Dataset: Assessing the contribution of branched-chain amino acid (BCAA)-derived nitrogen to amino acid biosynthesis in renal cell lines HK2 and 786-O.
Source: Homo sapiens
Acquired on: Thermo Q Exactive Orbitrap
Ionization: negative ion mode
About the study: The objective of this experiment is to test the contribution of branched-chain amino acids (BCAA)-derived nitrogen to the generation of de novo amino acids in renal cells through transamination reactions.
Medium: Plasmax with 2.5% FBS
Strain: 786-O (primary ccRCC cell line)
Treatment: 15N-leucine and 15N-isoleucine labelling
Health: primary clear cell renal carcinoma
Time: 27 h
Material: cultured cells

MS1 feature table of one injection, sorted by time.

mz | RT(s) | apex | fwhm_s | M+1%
138.019 | 201 | 5.1e5 | 14 | -
186.045 | 201 | 5.1e4 | 12 | -
103.999 | 203 | 4.6e5 | 12 | -
156.963 | 203 | 2.2e5 | 17 | -
145.123 | 204 | 2.2e5 | 26 | -
129.019 | 204 | 1.0e5 | 54 | -
312.914 | 204 | 9.4e4 | 81 | -
244.905 | 204 | 5.3e4 | 85 | -
138.019 | 205 | 5.3e5 | 5 | -
85.029 | 205 | 3.1e5 | 49 | -
440.859 | 207 | 5.0e4 | 26 | -
219.164 | 209 | 9.1e4 | 59 | -
94.993 | 210 | 5.4e4 | 9 | -
313.930 | 213 | 2.9e5 | 70 | -
208.118 | 213 | 9.6e4 | 15 | -
101.981 | 213 | 7.7e4 | 55 | -
314.930 | 213 | 5.7e4 | 33 | -
235.953 | 214 | 5.1e5 | 58 | -
103.999 | 214 | 3.4e5 | 17 | -
135.066 | 214 | 1.6e5 | 5 | -
140.010 | 215 | 7.3e4 | 15 | -
163.896 | 215 | 5.1e4 | 50 | -
129.032 | 217 | 1.8e5 | 8 | -
201.012 | 217 | 6.5e4 | 22 | -
165.894 | 217 | 5.8e4 | 38 | -
105.936 | 218 | 6.9e5 | 166 | -
84.009 | 218 | 3.5e5 | 60 | -
204.063 | 218 | 2.0e5 | 19 | -
115.003 | 218 | 1.8e5 | 73 | -
306.057 | 218 | 1.2e5 | 13 | -
415.992 | 218 | 5.9e4 | 15 | -
235.072 | 218 | 5.2e4 | 12 | -
249.049 | 219 | 4.9e5 | 13 | 10
351.132 | 219 | 3.2e5 | 12 | 20
146.045 | 219 | 2.8e5 | 23 | -
76.970 | 219 | 2.1e5 | 35 | -
147.045 | 219 | 1.9e5 | 13 | -
376.000 | 219 | 8.9e4 | 15 | -
310.028 | 219 | 7.2e4 | 14 | -
236.952 | 219 | 4.9e4 | 43 | -
122.024 | 219 | 4.6e4 | 83 | -
338.036 | 221 | 3.6e5 | 13 | 13
145.123 | 221 | 2.1e5 | 13 | -
126.905 | 221 | 1.1e5 | 13 | -
481.964 | 221 | 7.1e4 | 14 | -
239.039 | 221 | 5.8e4 | 14 | -
135.066 | 222 | 4.5e5 | 12 | 5
91.040 | 222 | 1.0e5 | 37 | -
243.062 | 222 | 5.0e4 | 12 | -
116.928 | 223 | 3.8e5 | 17 | -
76.970 | 223 | 1.9e5 | 6 | -
112.051 | 223 | 1.6e5 | 33 | -
248.053 | 223 | 1.4e5 | 21 | -
215.837 | 223 | 5.7e4 | 24 | -
155.107 | 224 | 7.7e4 | 95 | -
315.096 | 226 | 8.2e4 | 15 | -
129.032 | 228 | 7.0e5 | 10 | -
129.092 | 228 | 6.1e5 | 27 | -
128.030 | 228 | 5.3e4 | 17 | -
116.959 | 230 | 5.9e4 | 193 | -
107.934 | 231 | 2.9e5 | 19 | -
190.009 | 231 | 6.2e4 | 20 | -
279.059 | 231 | 4.6e4 | 15 | -
302.000 | 232 | 2.4e5 | 23 | -
213.012 | 232 | 2.0e5 | 23 | -
222.914 | 232 | 5.0e4 | 76 | -
111.020 | 233 | 3.2e5 | 24 | -
155.009 | 233 | 2.7e5 | 20 | -
150.017 | 233 | 2.1e5 | 19 | -
212.017 | 233 | 5.0e4 | 17 | -
156.007 | 235 | 6.8e4 | 22 | -
264.160 | 235 | 5.8e4 | 23 | -
255.981 | 235 | 5.6e4 | 20 | -
194.939 | 235 | 5.0e4 | 130 | -
128.030 | 235 | 4.8e4 | 18 | -
129.032 | 236 | 8.4e5 | 17 | 6
138.019 | 236 | 5.4e5 | 43 | -
96.977 | 236 | 2.3e5 | 6 | -
176.817 | 236 | 1.9e5 | 32 | -
224.762 | 236 | 1.7e5 | 31 | -
217.082 | 236 | 8.0e4 | 22 | -
112.017 | 236 | 6.8e4 | 20 | -
116.928 | 237 | 5.2e5 | 14 | -
103.999 | 237 | 3.2e5 | 11 | -
180.812 | 237 | 1.2e5 | 31 | -
220.766 | 237 | 9.4e4 | 33 | -
140.986 | 237 | 8.3e4 | 24 | -
332.859 | 237 | 7.4e4 | 31 | -
76.970 | 239 | 2.4e5 | 18 | -
235.082 | 239 | 5.7e4 | 24 | -
219.143 | 239 | 4.9e4 | 26 | -
379.977 | 239 | 4.6e4 | 24 | -
145.123 | 240 | 2.4e5 | 29 | -
222.764 | 240 | 2.0e5 | 31 | -
93.001 | 240 | 1.8e5 | 47 | -
132.923 | 240 | 9.5e4 | 167 | -
129.092 | 241 | 6.2e5 | 15 | -
125.900 | 241 | 2.6e5 | 25 | -
213.185 | 241 | 6.6e4 | 94 | -
116.928 | 242 | 5.0e5 | 21 | -
96.977 | 242 | 2.2e5 | 5 | -
312.010 | 242 | 5.9e4 | 77 | -
103.999 | 244 | 3.4e5 | 6 | -
131.090 | 244 | 1.2e5 | 8 | -
134.864 | 244 | 6.9e4 | 61 | -
103.015 | 244 | 6.9e4 | 14 | -
272.921 | 244 | 5.5e4 | 85 | -
208.028 | 245 | 3.2e5 | 20 | -
98.024 | 245 | 2.7e5 | 179 | 7
132.087 | 245 | 2.6e5 | 6 | -
96.977 | 246 | 2.3e5 | 5 | -
219.183 | 246 | 7.6e4 | 91 | -
144.030 | 246 | 6.5e4 | 19 | -
216.061 | 247 | 6.5e4 | 12 | -
177.033 | 247 | 5.9e4 | 31 | -
125.900 | 250 | 3.0e5 | 36 | -
98.024 | 251 | 3.2e5 | 6 | -
305.049 | 251 | 3.2e5 | 10 | -
85.029 | 251 | 3.1e5 | 10 | -
284.160 | 251 | 1.8e5 | 10 | 9
171.076 | 251 | 1.7e5 | 40 | -
285.157 | 251 | 1.6e5 | 10 | -
119.035 | 251 | 5.0e4 | 19 | -
103.999 | 252 | 3.5e5 | 13 | -
320.010 | 252 | 1.7e5 | 26 | -
215.066 | 252 | 1.1e5 | 41 | -
219.165 | 252 | 9.4e4 | 80 | -
187.072 | 252 | 8.3e4 | 26 | -
104.035 | 252 | 6.2e4 | 26 | -
283.163 | 252 | 5.8e4 | 10 | -
124.991 | 258 | 1.6e5 | 21 | -
140.978 | 258 | 9.0e4 | 195 | -
168.027 | 258 | 6.9e4 | 32 | -
189.040 | 258 | 5.2e4 | 25 | -
202.108 | 258 | 5.0e4 | 26 | -
160.097 | 258 | 4.6e4 | 16 | -
231.023 | 259 | 2.2e5 | 28 | -
76.970 | 259 | 2.1e5 | 5 | -
130.095 | 260 | 5.8e4 | 18 | -
107.934 | 262 | 3.0e5 | 86 | -
116.071 | 262 | 1.8e5 | 8 | -
160.061 | 262 | 7.3e4 | 21 | -
174.961 | 262 | 6.9e4 | 85 | -
192.033 | 263 | 1.5e5 | 21 | -
155.946 | 263 | 8.8e4 | 84 | -
221.800 | 263 | 5.0e4 | 66 | -
85.029 | 264 | 2.8e5 | 12 | -
307.166 | 264 | 5.0e4 | 71 | -
227.071 | 264 | 4.9e4 | 26 | -
183.082 | 266 | 4.4e5 | 5 | -
218.103 | 266 | 9.6e4 | 8 | -
195.905 | 267 | 1.4e5 | 85 | -
116.928 | 268 | 5.5e5 | 10 | -
116.071 | 268 | 2.6e5 | 13 | -
117.928 | 268 | 7.5e4 | 126 | -
172.142 | 268 | 7.0e4 | 110 | -
170.996 | 269 | 5.2e5 | 63 | -
178.071 | 269 | 3.3e5 | 18 | 7
174.954 | 269 | 2.7e5 | 85 | -
170.079 | 271 | 9.8e4 | 22 | -
400.867 | 271 | 9.1e4 | 44 | -
250.036 | 271 | 4.6e4 | 47 | -
304.052 | 272 | 2.3e5 | 20 | -
283.163 | 272 | 7.7e4 | 12 | -
116.928 | 273 | 5.1e5 | 7 | -
311.168 | 273 | 4.7e4 | 54 | -
132.087 | 275 | 2.9e5 | 13 | -
214.070 | 275 | 9.2e4 | 38 | -
114.901 | 275 | 4.6e4 | 40 | -
129.092 | 276 | 6.1e5 | 36 | 9
103.999 | 276 | 4.1e5 | 26 | -
164.035 | 276 | 1.6e5 | 98 | -
80.917 | 276 | 1.6e5 | 67 | -
219.183 | 276 | 8.3e4 | 98 | -
96.985 | 276 | 7.0e4 | 106 | -
94.990 | 279 | 6.2e4 | 18 | -
116.928 | 280 | 5.2e5 | 12 | -
100.040 | 281 | 5.7e4 | 103 | -
219.207 | 281 | 5.5e4 | 32 | -
76.970 | 282 | 2.4e5 | 23 | -
301.120 | 282 | 5.2e4 | 15 | -
302.116 | 284 | 6.6e4 | 17 | -
322.008 | 285 | 1.9e5 | 19 | -
319.076 | 285 | 9.1e4 | 13 | -
292.891 | 285 | 7.8e4 | 68 | -
109.052 | 285 | 5.1e4 | 49 | -
244.905 | 285 | 4.7e4 | 44 | -
233.021 | 286 | 1.1e5 | 15 | -
232.025 | 286 | 8.1e4 | 18 | -
130.095 | 286 | 5.3e4 | 100 | -
188.036 | 288 | 1.5e5 | 17 | -
103.999 | 289 | 3.9e5 | 6 | -
125.900 | 289 | 2.3e5 | 13 | -
234.921 | 289 | 9.2e4 | 80 | -
157.025 | 289 | 6.4e4 | 30 | -
113.035 | 289 | 5.1e4 | 36 | -
194.905 | 290 | 7.9e5 | 115 | -
154.947 | 290 | 7.8e5 | 85 | -
76.970 | 290 | 2.2e5 | 9 | -
272.883 | 290 | 2.0e5 | 100 | -
